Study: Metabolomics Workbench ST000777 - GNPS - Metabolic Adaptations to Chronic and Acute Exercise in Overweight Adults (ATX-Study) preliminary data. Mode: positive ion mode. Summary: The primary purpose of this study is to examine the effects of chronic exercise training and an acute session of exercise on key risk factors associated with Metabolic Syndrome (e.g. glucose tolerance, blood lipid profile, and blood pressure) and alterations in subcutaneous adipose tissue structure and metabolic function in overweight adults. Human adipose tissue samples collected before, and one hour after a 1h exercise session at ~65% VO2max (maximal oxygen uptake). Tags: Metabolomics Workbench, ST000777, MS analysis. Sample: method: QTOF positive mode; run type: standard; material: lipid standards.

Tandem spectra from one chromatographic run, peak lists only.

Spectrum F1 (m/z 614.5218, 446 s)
BEGIN PEAKS
614.513 <999>
532.338 <519>
563.341 <329>
451.221 <287>
473.270 <286>
100.111 <168>
554.337 <163>
579.375 <142>
267.002 <107>
597.391 <76>
309.064 <55>
579.351 <50>
473.244 <38>
281.016 <29>
223.095 <26>
532.317 <24>
83.084 <19>
END PEAKS

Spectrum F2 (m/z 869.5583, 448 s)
BEGIN PEAKS
869.557 <999>
784.578 <663>
601.512 <103>
725.500 <101>
725.524 <42>
579.531 <15>
725.474 <15>
146.981 <14>
END PEAKS

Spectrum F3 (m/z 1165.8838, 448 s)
BEGIN PEAKS
1165.890 <999>
784.577 <944>
785.585 <707>
725.498 <54>
785.638 <45>
725.534 <44>
579.529 <29>
786.565 <19>
END PEAKS

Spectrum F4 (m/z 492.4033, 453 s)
BEGIN PEAKS
102.129 <999>
492.402 <796>
475.296 <152>
363.176 <121>
419.233 <92>
307.108 <69>
251.047 <44>
101.111 <37>
100.113 <35>
391.298 <34>
60.084 <32>
411.104 <26>
END PEAKS

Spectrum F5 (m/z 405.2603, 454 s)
BEGIN PEAKS
405.260 <999>
240.920 <34>
END PEAKS

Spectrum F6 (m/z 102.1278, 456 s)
BEGIN PEAKS
102.130 <999>
60.047 <310>
60.085 <238>
74.097 <11>
58.068 <10>
72.083 <7>
END PEAKS

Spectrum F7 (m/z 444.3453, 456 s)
BEGIN PEAKS
427.306 <999>
315.177 <671>
315.252 <268>
133.088 <131>
END PEAKS

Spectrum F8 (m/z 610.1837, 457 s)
BEGIN PEAKS
610.182 <999>
355.072 <216>
355.062 <135>
266.993 <117>
221.087 <80>
281.037 <36>
281.051 <36>
577.123 <26>
400.975 <21>
END PEAKS

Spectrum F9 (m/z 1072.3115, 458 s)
BEGIN PEAKS
1072.312 <999>
355.070 <173>
371.103 <133>
445.121 <104>
429.089 <103>
503.103 <78>
281.051 <57>
1037.270 <54>
341.019 <46>
1037.242 <29>
266.999 <27>
577.124 <22>
519.146 <21>
355.045 <12>
665.457 <12>
324.992 <11>
681.474 <9>
663.456 <9>
END PEAKS

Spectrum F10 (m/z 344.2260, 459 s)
BEGIN PEAKS
327.081 <999>
327.007 <588>
251.002 <440>
174.992 <378>
98.984 <299>
251.046 <135>
152.062 <116>
177.107 <91>
98.996 <85>
233.040 <52>
215.019 <50>
END PEAKS

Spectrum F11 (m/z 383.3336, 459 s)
BEGIN PEAKS
383.333 <999>
322.995 <84>
88.116 <58>
240.986 <48>
END PEAKS

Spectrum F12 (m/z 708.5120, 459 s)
BEGIN PEAKS
708.512 <999>
663.451 <393>
495.271 <316>
607.392 <286>
551.325 <149>
383.136 <70>
607.367 <32>
439.218 <18>
607.416 <18>
673.382 <11>
439.196 <9>
END PEAKS

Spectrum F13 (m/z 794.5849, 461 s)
BEGIN PEAKS
794.577 <999>
132.137 <194>
699.271 <105>
446.974 <72>
699.242 <60>
416.949 <35>
86.100 <10>
END PEAKS

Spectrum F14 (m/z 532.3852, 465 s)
BEGIN PEAKS
515.415 <999>
329.214 <216>
143.017 <180>
515.353 <159>
55.019 <102>
403.228 <50>
121.064 <36>
END PEAKS

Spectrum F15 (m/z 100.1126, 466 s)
BEGIN PEAKS
55.057 <999>
100.114 <894>
83.088 <892>
53.042 <72>
58.069 <38>
54.891 <24>
END PEAKS

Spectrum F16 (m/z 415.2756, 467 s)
BEGIN PEAKS
415.271 <999>
294.918 <150>
88.112 <102>
354.892 <99>
354.951 <99>
362.946 <80>
89.115 <30>
102.126 <21>
292.894 <18>
END PEAKS

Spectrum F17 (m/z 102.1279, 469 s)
BEGIN PEAKS
102.130 <999>
60.048 <270>
60.084 <222>
58.069 <18>
74.099 <15>
57.072 <6>
END PEAKS

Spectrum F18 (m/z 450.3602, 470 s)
BEGIN PEAKS
59.064 <999>
365.115 <329>
432.885 <239>
88.113 <54>
60.066 <44>
END PEAKS

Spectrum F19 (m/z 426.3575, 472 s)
BEGIN PEAKS
426.358 <999>
100.114 <392>
217.967 <316>
336.862 <303>
354.875 <242>
88.113 <92>
133.067 <28>
END PEAKS

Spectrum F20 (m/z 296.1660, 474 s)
BEGIN PEAKS
296.168 <999>
279.142 <787>
103.041 <360>
240.081 <296>
166.015 <158>
209.160 <119>
232.851 <83>
184.011 <37>
END PEAKS

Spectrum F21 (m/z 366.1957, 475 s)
BEGIN PEAKS
279.093 <999>
88.114 <286>
201.054 <225>
279.118 <122>
237.127 <113>
244.891 <76>
284.915 <41>
END PEAKS

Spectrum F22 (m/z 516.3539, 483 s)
BEGIN PEAKS
516.352 <999>
359.211 <83>
471.344 <78>
209.127 <26>
359.197 <25>
147.085 <22>
471.320 <17>
277.207 <15>
88.112 <13>
165.094 <12>
73.030 <8>
173.063 <6>
133.085 <5>
END PEAKS

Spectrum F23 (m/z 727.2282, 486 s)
BEGIN PEAKS
727.235 <999>
59.064 <13>
END PEAKS

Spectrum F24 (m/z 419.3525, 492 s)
BEGIN PEAKS
419.349 <999>
149.023 <652>
121.066 <383>
149.064 <340>
89.120 <132>
71.087 <59>
END PEAKS

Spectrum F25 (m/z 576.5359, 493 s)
BEGIN PEAKS
576.533 <999>
559.380 <716>
277.218 <303>
177.109 <134>
102.130 <133>
447.265 <128>
321.239 <109>
133.090 <70>
89.057 <42>
121.068 <40>
167.107 <31>
165.090 <31>
57.069 <27>
403.205 <24>
397.053 <24>
233.192 <19>
END PEAKS

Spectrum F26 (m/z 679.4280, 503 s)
BEGIN PEAKS
679.427 <999>
511.243 <922>
623.369 <334>
567.307 <316>
455.181 <155>
581.529 <19>
END PEAKS

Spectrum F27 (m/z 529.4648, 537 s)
BEGIN PEAKS
529.459 <999>
219.175 <68>
235.169 <49>
487.446 <45>
487.458 <45>
469.281 <40>
139.122 <11>
END PEAKS

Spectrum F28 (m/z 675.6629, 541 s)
BEGIN PEAKS
640.628 <999>
360.352 <218>
675.662 <199>
658.640 <33>
END PEAKS

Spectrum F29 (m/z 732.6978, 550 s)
BEGIN PEAKS
732.699 <999>
88.113 <109>
696.585 <92>
547.333 <85>
337.242 <34>
133.086 <18>
177.111 <13>
715.514 <11>
89.062 <6>
END PEAKS

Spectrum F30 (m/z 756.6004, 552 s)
BEGIN PEAKS
756.606 <999>
696.587 <351>
337.243 <259>
397.291 <25>
636.533 <12>
416.313 <9>
360.352 <8>
END PEAKS

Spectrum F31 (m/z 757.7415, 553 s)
BEGIN PEAKS
757.741 <999>
100.113 <228>
697.591 <189>
337.242 <82>
338.250 <71>
83.088 <17>
696.590 <11>
398.293 <8>
755.340 <6>
397.293 <6>
637.549 <5>
END PEAKS

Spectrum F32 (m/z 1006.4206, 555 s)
BEGIN PEAKS
1006.420 <999>
677.607 <889>
678.116 <286>
END PEAKS

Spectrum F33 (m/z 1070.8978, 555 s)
BEGIN PEAKS
680.619 <999>
413.266 <981>
1070.898 <866>
663.465 <26>
414.267 <24>
END PEAKS

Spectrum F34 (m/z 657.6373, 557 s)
BEGIN PEAKS
622.427 <999>
310.049 <940>
640.425 <704>
359.347 <633>
440.391 <630>
592.377 <514>
309.044 <411>
282.009 <374>
439.376 <373>
639.618 <281>
338.081 <246>
580.346 <241>
524.467 <229>
267.126 <218>
639.631 <169>
440.371 <140>
352.127 <125>
310.026 <118>
END PEAKS

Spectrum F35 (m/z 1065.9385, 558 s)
BEGIN PEAKS
391.286 <999>
640.624 <652>
675.680 <339>
675.644 <330>
1065.949 <170>
149.024 <143>
658.640 <134>
680.629 <102>
279.161 <22>
END PEAKS

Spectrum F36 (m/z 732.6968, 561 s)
BEGIN PEAKS
732.698 <999>
547.333 <197>
88.113 <123>
133.086 <39>
696.593 <34>
715.521 <28>
177.111 <28>
89.062 <10>
367.333 <9>
END PEAKS

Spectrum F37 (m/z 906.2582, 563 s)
BEGIN PEAKS
906.258 <999>
429.090 <151>
355.069 <103>
341.017 <58>
281.052 <35>
221.084 <29>
267.000 <10>
207.032 <8>
503.115 <8>
295.104 <7>
889.256 <6>
489.050 <6>
END PEAKS

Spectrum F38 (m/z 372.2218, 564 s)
BEGIN PEAKS
355.103 <999>
355.192 <677>
372.217 <677>
312.044 <514>
133.082 <158>
165.070 <132>
355.172 <129>
355.207 <129>
250.009 <108>
89.064 <65>
73.030 <58>
59.064 <53>
END PEAKS

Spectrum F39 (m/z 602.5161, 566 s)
BEGIN PEAKS
602.512 <999>
88.113 <703>
212.118 <119>
417.256 <115>
482.211 <99>
102.130 <91>
525.221 <78>
133.082 <52>
416.251 <46>
567.298 <27>
END PEAKS

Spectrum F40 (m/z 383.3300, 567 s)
BEGIN PEAKS
383.331 <999>
322.994 <440>
271.151 <193>
256.975 <147>
222.904 <102>
323.227 <73>
322.949 <73>
202.996 <58>
180.977 <55>
366.158 <39>
88.112 <32>
121.064 <22>
339.000 <19>
262.984 <17>
218.944 <15>
98.972 <10>
END PEAKS

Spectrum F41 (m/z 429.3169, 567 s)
BEGIN PEAKS
429.315 <999>
272.153 <310>
271.153 <180>
249.028 <123>
300.153 <108>
102.130 <95>
88.112 <88>
371.169 <60>
89.118 <59>
88.116 <15>
END PEAKS

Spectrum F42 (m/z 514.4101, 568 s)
BEGIN PEAKS
88.114 <999>
454.175 <154>
329.207 <65>
END PEAKS

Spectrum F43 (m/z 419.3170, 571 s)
BEGIN PEAKS
419.316 <999>
358.970 <633>
358.950 <462>
149.022 <376>
340.940 <190>
88.113 <181>
89.118 <121>
238.875 <40>
127.152 <29>
END PEAKS

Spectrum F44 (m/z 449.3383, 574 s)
BEGIN PEAKS
449.339 <999>
59.063 <293>
102.129 <12>
END PEAKS

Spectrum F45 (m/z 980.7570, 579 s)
BEGIN PEAKS
963.726 <999>
980.753 <356>
655.490 <132>
291.231 <94>
429.087 <65>
281.052 <50>
503.105 <42>
355.070 <39>
341.018 <30>
END PEAKS

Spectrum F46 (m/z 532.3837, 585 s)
BEGIN PEAKS
532.382 <999>
515.404 <678>
515.424 <363>
515.352 <286>
329.216 <275>
143.013 <90>
88.115 <63>
133.088 <58>
515.373 <57>
471.959 <55>
403.208 <51>
315.200 <45>
143.027 <40>
115.016 <36>
403.221 <34>
329.237 <31>
277.202 <14>
END PEAKS

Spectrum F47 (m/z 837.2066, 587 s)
BEGIN PEAKS
837.202 <999>
532.744 <277>
612.884 <205>
533.748 <155>
613.887 <97>
531.733 <42>
534.754 <10>
88.112 <7>
END PEAKS

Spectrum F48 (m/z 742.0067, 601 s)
BEGIN PEAKS
742.006 <999>
577.852 <299>
659.929 <117>
576.843 <14>
END PEAKS

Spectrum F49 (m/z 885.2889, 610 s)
BEGIN PEAKS
885.291 <999>
580.829 <393>
581.836 <224>
612.886 <216>
613.891 <100>
579.824 <32>
611.881 <17>
582.838 <16>
614.895 <9>
END PEAKS

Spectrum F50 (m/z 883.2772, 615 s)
BEGIN PEAKS
883.277 <999>
579.823 <237>
578.818 <218>
580.826 <156>
610.869 <110>
611.881 <106>
612.881 <58>
581.836 <49>
613.905 <17>
612.906 <12>
577.824 <12>
END PEAKS

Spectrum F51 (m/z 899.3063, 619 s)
BEGIN PEAKS
899.304 <999>
594.847 <194>
595.856 <162>
596.854 <121>
611.878 <93>
610.870 <56>
597.864 <35>
612.895 <31>
593.827 <27>
610.888 <23>
612.879 <17>
599.512 <13>
613.882 <8>
609.891 <8>
601.506 <8>
882.762 <6>
609.874 <5>
598.864 <5>
END PEAKS

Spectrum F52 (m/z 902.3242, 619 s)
BEGIN PEAKS
902.324 <999>
597.864 <592>
613.892 <306>
598.867 <52>
596.859 <51>
614.891 <28>
612.889 <26>
END PEAKS

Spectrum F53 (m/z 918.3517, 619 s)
BEGIN PEAKS
613.891 <999>
918.351 <944>
612.886 <112>
614.895 <96>
END PEAKS

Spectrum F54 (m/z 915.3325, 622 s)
BEGIN PEAKS
915.331 <999>
611.878 <442>
610.871 <427>
612.884 <264>
613.889 <106>
609.866 <44>
614.894 <20>
END PEAKS

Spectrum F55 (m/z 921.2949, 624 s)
BEGIN PEAKS
921.302 <999>
615.898 <174>
616.901 <126>
614.896 <112>
613.892 <36>
612.885 <6>
611.883 <6>
632.854 <6>
633.859 <6>
END PEAKS

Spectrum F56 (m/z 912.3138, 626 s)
BEGIN PEAKS
912.313 <999>
608.860 <295>
609.866 <258>
607.852 <233>
610.872 <184>
611.878 <143>
612.886 <89>
613.889 <33>
606.849 <28>
END PEAKS

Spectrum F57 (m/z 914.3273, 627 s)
BEGIN PEAKS
914.325 <999>
610.872 <432>
609.866 <351>
611.878 <281>
612.884 <171>
613.891 <66>
608.860 <38>
614.894 <10>
END PEAKS

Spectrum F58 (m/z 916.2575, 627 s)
BEGIN PEAKS
611.879 <999>
612.886 <903>
613.891 <332>
610.870 <133>
916.256 <53>
614.895 <37>
END PEAKS

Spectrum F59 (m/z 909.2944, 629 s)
BEGIN PEAKS
909.293 <999>
579.529 <163>
604.850 <113>
609.877 <108>
608.856 <103>
605.840 <103>
607.864 <71>
606.843 <59>
606.864 <56>
611.868 <34>
607.847 <34>
611.905 <20>
906.414 <18>
610.857 <15>
610.899 <15>
605.862 <10>
253.250 <6>
END PEAKS

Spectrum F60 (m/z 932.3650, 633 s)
BEGIN PEAKS
932.369 <999>
627.908 <262>
628.913 <208>
612.886 <122>
611.877 <108>
629.916 <82>
613.896 <39>
626.903 <33>
630.926 <17>
610.869 <15>
643.922 <10>
929.333 <9>
614.913 <6>
END PEAKS
